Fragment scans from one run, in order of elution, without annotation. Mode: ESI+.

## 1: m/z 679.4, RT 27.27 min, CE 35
mass	int
457.2	100
647.0	65
666.5	43
660.7	39
614.9	38
439.3	33
661.4	32
485.2	27
586.4	24
502.8	23
583.2	21
613.1	19
633.2	19
507.9	19

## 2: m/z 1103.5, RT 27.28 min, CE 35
mass	int
1085.4	100
667.3	67
485.2	48
339.2	48
666.2	44
665.1	41
649.4	36
648.2	35
487.1	32
809.4	27
647.2	23
893.4	21
599.7	21
712.6	13

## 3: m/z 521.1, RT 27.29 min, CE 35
mass	int
345.0	100

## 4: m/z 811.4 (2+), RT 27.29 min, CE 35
mass	int
736.7	100
680.2	53
737.6	31
723.0	19
1165.5	17
666.2	15
680.9	13
788.3	13
1164.7	9
793.6	9
1222.5	9
728.1	8
789.0	8
1066.5	8

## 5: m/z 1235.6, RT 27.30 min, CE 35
mass	int
1195.9	100
1206.9	79
1193.5	71
1148.7	62
1175.9	50
1211.9	48
1131.1	39
1151.1	37
1183.7	19
1071.1	17
735.1	17
935.6	13
1215.1	8

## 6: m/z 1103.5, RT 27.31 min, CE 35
mass	int
666.5	100
667.5	71
648.4	70
1085.5	49
649.2	37
620.5	35
892.3	27
599.2	25
391.5	20
487.3	18
485.5	18
747.4	16
373.5	14
486.5	13

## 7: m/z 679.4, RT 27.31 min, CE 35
mass	int
485.0	100
661.2	80
647.1	76
503.1	69
626.2	46
457.1	34
660.6	34
598.1	34
510.7	31
633.2	29
523.0	29
451.4	29
540.9	23
586.1	23

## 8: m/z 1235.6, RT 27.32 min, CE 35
mass	int
1189.5	100
1198.0	70
1195.0	62
1215.9	59
1206.3	51
704.6	50
1182.5	48
1023.7	29
949.3	27
1147.4	24
966.5	24
631.4	12
734.3	11
1204.4	11

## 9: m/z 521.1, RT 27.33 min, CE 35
mass	int
345.1	100

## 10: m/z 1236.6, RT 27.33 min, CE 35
mass	int
1061.0	100
1059.8	73
1198.6	69
1126.1	57
1207.7	55
1217.3	55
1197.7	48
1202.6	47
1053.3	26
1139.3	20
1057.8	13
1196.3	12
497.4	12
1141.5	11

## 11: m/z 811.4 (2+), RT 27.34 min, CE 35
mass	int
736.8	100
680.2	47
737.5	32
666.4	19
788.3	19
680.9	18
1165.5	15
793.6	13
722.7	11
1164.6	10
728.2	8
1066.5	7
789.0	6
1222.5	6

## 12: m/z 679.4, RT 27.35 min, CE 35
mass	int
647.2	100
661.3	63
439.1	44
502.8	43
485.0	37
643.3	36
359.1	22
615.1	16
493.9	16
503.4	15
377.2	15
457.3	15
593.4	13
341.4	13

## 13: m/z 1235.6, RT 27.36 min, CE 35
mass	int
1029.4	100
1194.5	81
1198.2	56
1136.9	51
1182.7	48
988.9	47
1201.4	44
1207.0	41
1189.7	40
1104.6	39
1187.1	24
992.5	16
1190.4	10
474.3	8

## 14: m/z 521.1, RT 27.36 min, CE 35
mass	int
345.0	100

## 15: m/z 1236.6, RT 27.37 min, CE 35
mass	int
1211.5	100
771.5	89
1059.3	74
1032.4	56
1055.0	55
1202.8	48
1139.4	46
1171.1	44
1122.7	43
1060.3	42
1208.3	24
896.4	21
1205.0	13
895.3	11

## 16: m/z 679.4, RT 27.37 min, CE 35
mass	int
661.0	100
457.1	45
502.9	31
615.4	18
647.2	17
633.4	13
485.1	13
481.9	12
423.5	10
283.7	9
295.2	9
585.6	9
409.2	8
377.5	8

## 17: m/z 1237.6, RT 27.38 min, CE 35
mass	int
511.1	100
1131.0	83

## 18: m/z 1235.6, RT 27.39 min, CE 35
mass	int
1206.6	100
994.4	32
1182.1	27
1155.2	18
1211.2	16
955.2	14
965.6	12
953.4	10
706.1	5

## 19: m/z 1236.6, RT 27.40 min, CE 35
mass	int
1060.2	100
1202.9	75
1185.7	72
1195.3	68
1219.1	64
1189.3	60
1216.4	55
1022.6	53
890.6	34
1204.0	33
854.7	32
967.0	28
1115.6	22
1102.3	21

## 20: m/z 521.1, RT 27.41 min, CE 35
mass	int
345.1	100

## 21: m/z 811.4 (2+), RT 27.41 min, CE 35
mass	int
736.9	100
680.5	34
788.4	15
1165.6	14
666.2	14
679.9	14
722.8	11
1222.5	8
793.6	8
1164.5	6
1166.7	6
1066.5	5
727.8	5
789.0	4

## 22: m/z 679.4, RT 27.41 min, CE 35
mass	int
502.8	100
457.3	82
652.9	72
647.0	71
661.2	63
485.2	58
627.3	53
628.7	51
614.9	33
522.5	32
269.4	31
633.4	30
642.6	30
423.6	30

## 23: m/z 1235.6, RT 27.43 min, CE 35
mass	int
1195.2	100
1188.4	53
1191.4	29
1184.4	25
1180.0	19
1051.0	17
1201.1	15
1185.2	13
1048.9	10
924.0	6
871.5	6
883.7	4
828.4	4
830.2	3

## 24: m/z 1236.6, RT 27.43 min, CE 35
mass	int
1060.1	100
1217.8	45
1184.7	41
1172.0	39
1217.0	37
966.0	34
1150.3	33
1138.2	32
1127.8	28
1164.1	26
1195.6	25
1125.1	22
1050.3	19
1193.0	18

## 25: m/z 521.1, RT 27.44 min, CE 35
mass	int
345.0	100

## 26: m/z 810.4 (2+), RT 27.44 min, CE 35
mass	int
736.7	100
680.4	68
737.5	30
788.5	23
1165.6	18
723.0	16
666.2	13
1222.5	9
1066.6	8
1164.5	7
793.9	6
1166.6	5
1065.6	5
793.3	5

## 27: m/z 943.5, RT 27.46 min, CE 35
mass	int
781.7	100
347.2	57

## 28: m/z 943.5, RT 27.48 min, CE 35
mass	int
483.9	100
767.1	85
806.3	53

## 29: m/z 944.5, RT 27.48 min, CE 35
mass	int
925.9	100
876.7	31
910.9	12
782.2	12
404.9	6
853.5	5

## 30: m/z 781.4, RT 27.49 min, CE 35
mass	int
627.5	100
655.4	9
731.7	8
764.5	5
563.5	4
651.3	4
695.7	4
630.4	3

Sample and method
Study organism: Spinacia oleracea
Mass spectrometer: LTQ-FT (Thermo Fisher Scientific)
This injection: organism: Spinacia oleracea; cultivar: Kurohaminstarland; tissue: leaf
Dataset: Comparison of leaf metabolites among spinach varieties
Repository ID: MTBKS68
